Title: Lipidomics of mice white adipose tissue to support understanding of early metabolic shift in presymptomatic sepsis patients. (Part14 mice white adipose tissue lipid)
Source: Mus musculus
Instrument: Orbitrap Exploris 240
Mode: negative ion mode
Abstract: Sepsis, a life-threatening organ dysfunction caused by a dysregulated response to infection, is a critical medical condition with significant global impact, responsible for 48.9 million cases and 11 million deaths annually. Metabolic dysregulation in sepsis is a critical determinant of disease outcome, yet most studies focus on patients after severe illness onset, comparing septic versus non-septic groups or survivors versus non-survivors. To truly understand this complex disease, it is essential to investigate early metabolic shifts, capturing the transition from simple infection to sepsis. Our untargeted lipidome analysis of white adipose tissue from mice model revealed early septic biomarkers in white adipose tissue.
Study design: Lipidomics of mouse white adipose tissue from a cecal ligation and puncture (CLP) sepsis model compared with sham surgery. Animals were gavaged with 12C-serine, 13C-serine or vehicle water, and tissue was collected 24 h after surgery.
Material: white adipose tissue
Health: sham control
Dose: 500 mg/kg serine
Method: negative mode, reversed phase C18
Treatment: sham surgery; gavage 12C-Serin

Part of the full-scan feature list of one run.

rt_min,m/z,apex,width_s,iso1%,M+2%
3.61,249.978,2.7e5,13,-,-
3.63,654.086,3.5e5,9,-,-
3.63,215.868,2.7e5,10,-,-
3.64,640.036,2.4e6,4,49,62
3.64,630.007,2.1e6,7,48,89
3.64,206.973,1.4e6,13,-,-
3.64,650.065,8.5e5,4,50,32
3.64,634.002,6.6e5,6,39,18
3.64,621.976,4.2e5,6,43,59
3.64,619.978,3.6e5,6,51,-
3.64,256.955,3.2e5,11,-,-
3.65,210.950,3.5e5,12,-,-
3.66,804.013,9.6e5,5,69,80
3.66,793.985,5.4e5,5,65,109
3.66,786.090,4.2e5,5,-,-
3.68,207.837,3.8e5,10,-,-
3.69,219.845,5.2e5,10,-,-
3.69,205.840,3.6e5,10,-,-
3.69,221.842,3.4e5,11,-,-
3.71,747.046,4.2e5,3,-,-
3.73,864.071,3.7e5,2,-,-
3.74,579.070,1.0e6,4,-,-
3.75,731.066,2.8e6,5,61,54
3.75,611.132,1.2e6,6,-,-
3.75,846.011,1.0e6,16,85,-
3.75,821.116,9.6e5,5,-,-
3.75,243.053,8.6e5,5,-,-
3.75,763.158,8.3e5,5,-,-
3.75,612.133,8.2e5,6,-,-
3.75,359.083,7.2e5,5,-,-
3.75,881.082,6.7e5,7,81,-
3.75,867.127,5.9e5,6,-,-
3.75,371.065,4.3e5,6,-,-
3.76,754.178,2.8e6,4,-,-
3.76,433.102,1.2e6,5,-,-
3.76,822.115,1.1e6,3,63,-
3.76,747.168,1.1e6,5,-,-
3.76,746.167,1.1e6,7,-,-
3.76,783.096,1.1e6,6,-,-
3.76,784.097,9.6e5,5,-,-
3.76,844.014,8.6e5,14,68,-
3.76,201.071,8.0e5,5,-,-
3.76,823.062,7.3e5,19,-,-
3.76,447.082,7.1e5,4,-,-
3.76,656.068,7.1e5,6,-,-
3.76,325.184,6.4e5,6,-,-
3.76,505.051,6.2e5,6,-,-
3.76,1418.265,6.1e5,6,-,-
3.77,709.169,2.9e6,4,36,33
3.77,299.043,2.5e6,5,-,-
3.77,507.121,2.2e6,5,50,33
3.77,317.072,1.9e6,5,-,-
3.77,203.074,1.6e6,5,-,-
3.77,431.104,1.1e6,5,-,-
3.77,299.026,8.0e5,5,-,-
3.77,524.081,7.1e5,5,-,-
3.77,764.157,6.8e5,5,-,-
3.77,765.153,6.4e5,5,-,-
3.77,434.103,6.2e5,6,-,-
3.77,812.102,4.8e5,7,-,-
3.79,391.091,1.4e6,5,-,-
3.79,655.068,9.7e5,6,-,-
3.79,849.123,8.2e5,5,-,-
3.79,227.495,6.2e5,5,-,-
3.79,609.154,5.4e5,3,-,-
3.80,445.084,2.0e6,7,47,-
3.80,745.117,1.6e6,6,-,-
3.80,746.119,1.5e6,5,73,-
3.80,565.109,1.2e6,6,-,-
3.80,373.045,1.1e6,7,-,-
3.80,870.047,5.8e5,16,78,-
3.80,868.049,5.4e5,17,-,-
3.80,493.069,5.0e5,5,-,-
3.82,748.168,3.2e5,3,-,-
3.83,802.140,2.8e6,16,54,-
3.83,715.126,2.4e6,3,61,48
3.83,829.096,2.2e6,16,81,-
3.83,645.130,1.3e6,3,56,53
3.83,756.075,4.1e5,6,39,-
3.83,1349.242,3.6e5,4,71,50
3.84,1346.242,3.8e5,4,120,-
3.86,869.050,3.5e5,11,-,-
3.86,824.060,3.4e5,11,-,-
3.87,831.044,4.1e5,10,71,91
3.87,816.073,3.4e5,11,70,-
3.88,731.066,7.6e5,5,-,-
3.89,505.051,1.1e6,6,46,32
3.89,685.151,9.2e5,5,58,38
3.89,667.141,7.5e5,5,-,-
3.89,668.141,5.2e5,5,54,-
3.89,1427.240,3.0e5,4,64,-
3.90,721.130,2.1e6,3,64,89
3.90,748.146,1.4e6,4,64,47
3.90,641.107,7.1e5,5,56,41
3.90,821.116,5.6e5,6,65,67
3.90,772.044,3.4e5,4,68,-
3.90,782.073,3.1e5,3,38,-
3.90,797.046,2.9e5,5,65,92
3.90,711.147,2.8e5,4,73,58
3.92,793.985,4.7e5,5,57,94
3.94,804.014,6.2e5,5,69,69
3.94,935.108,4.4e5,6,65,56
3.95,721.148,8.0e5,4,56,-
3.96,705.097,5.9e5,7,67,79
3.97,831.093,2.0e6,5,59,39
3.97,783.114,1.4e6,5,67,50
3.97,719.118,1.1e6,3,29,-
3.97,745.116,5.9e5,3,54,50
3.97,791.123,4.4e5,3,56,53
3.97,732.115,3.6e5,5,75,44
3.97,859.110,3.4e5,6,66,54
3.98,839.990,1.1e6,4,50,106
3.98,850.017,9.2e5,3,60,78
3.98,829.962,3.0e5,4,64,-
3.99,831.960,4.1e5,4,59,65
3.99,723.147,3.5e5,3,51,-
3.99,864.071,3.2e5,5,82,61
3.99,669.119,3.1e5,5,-,-
4.00,737.016,4.0e5,4,72,35
4.01,580.182,3.4e5,5,-,-
4.03,850.037,5.0e5,3,62,64
4.03,860.063,4.0e5,3,71,82
4.04,875.142,8.5e5,4,72,55
4.04,797.125,8.1e5,4,74,-
4.06,755.114,2.8e6,6,64,54
4.06,725.122,2.4e6,9,-,-
4.06,743.139,1.8e6,3,73,63
4.06,444.106,8.5e5,3,29,92
4.06,1371.309,4.3e5,3,111,-
4.06,645.101,3.5e5,4,44,-
4.06,772.043,3.2e5,5,-,-
4.06,975.972,3.1e5,6,69,57
4.06,937.107,3.0e5,10,-,-
4.06,1056.331,2.7e5,5,71,-
4.07,821.116,2.1e6,4,81,74
4.07,849.110,1.4e6,4,62,71
4.07,203.087,6.4e5,8,-,-
4.07,711.148,6.0e5,5,52,75
4.07,523.061,5.7e5,4,41,34
4.07,935.107,4.9e5,8,-,-
4.07,235.926,4.3e5,55,-,-
4.07,782.073,3.1e5,5,-,-
4.07,203.082,2.9e5,5,-,-
4.07,920.033,2.9e5,6,93,66
4.07,663.088,2.9e5,5,44,-
4.08,249.978,3.6e5,31,-,-
4.10,731.159,1.8e6,3,65,55
4.10,726.123,1.0e6,10,-,-
4.10,648.129,2.9e5,11,49,-
4.11,658.158,9.3e5,10,46,-
4.11,922.078,8.4e5,5,68,94
4.11,903.152,5.2e5,4,75,72
4.11,960.052,3.3e5,4,68,30
4.12,1424.245,4.5e5,7,74,59
4.12,932.106,4.4e5,5,71,49
4.12,868.049,3.5e5,6,64,-
4.12,912.003,2.9e5,5,50,42
4.13,812.032,2.1e6,5,46,-
4.13,823.059,7.5e5,4,44,-
4.13,1422.257,6.0e5,4,-,-
4.13,1420.260,3.3e5,3,107,-
4.14,521.082,2.4e6,5,46,28
4.14,719.150,1.5e6,5,64,-
4.14,593.122,1.4e6,5,61,-
4.14,225.025,9.4e5,5,-,-
4.14,462.116,5.9e5,6,-,-
4.14,936.109,3.7e5,8,-,-
4.14,447.083,3.2e5,8,-,-
4.15,669.119,1.2e6,4,-,-
4.15,224.027,1.2e6,4,7,-
4.15,298.047,1.1e6,5,-,-
4.15,371.066,1.0e6,5,-,-
4.15,670.119,8.4e5,4,66,21
4.15,299.043,6.7e5,5,22,-
4.15,723.148,5.3e5,10,-,-
4.15,816.077,5.1e5,6,79,-
4.15,372.066,4.3e5,4,-,-
4.15,463.113,4.1e5,5,23,-
4.15,611.133,3.6e5,6,60,-
4.16,731.178,9.2e5,7,47,22
4.16,859.111,7.9e5,4,66,52
4.16,815.081,5.9e5,5,-,-
4.16,781.094,5.8e5,5,74,96
4.16,1361.278,5.2e5,5,105,75
4.16,1350.248,5.1e5,5,110,-
4.16,1360.278,3.7e5,5,-,-
4.16,299.027,3.0e5,5,-,-
4.17,768.109,2.3e6,5,60,42
4.17,655.068,1.7e6,5,62,47
4.17,667.194,1.2e6,4,50,34
4.17,834.005,1.1e6,5,70,83
4.17,844.037,9.1e5,5,68,46
4.17,1300.293,7.3e5,4,92,94
4.17,357.013,3.6e5,6,32,-
4.17,782.162,3.3e5,5,-,-
4.17,791.124,3.1e5,4,55,52
4.17,1271.339,3.0e5,4,121,103
4.17,666.197,2.8e5,3,-,-
4.17,871.981,2.8e5,5,58,48
4.19,645.131,6.8e5,12,66,79
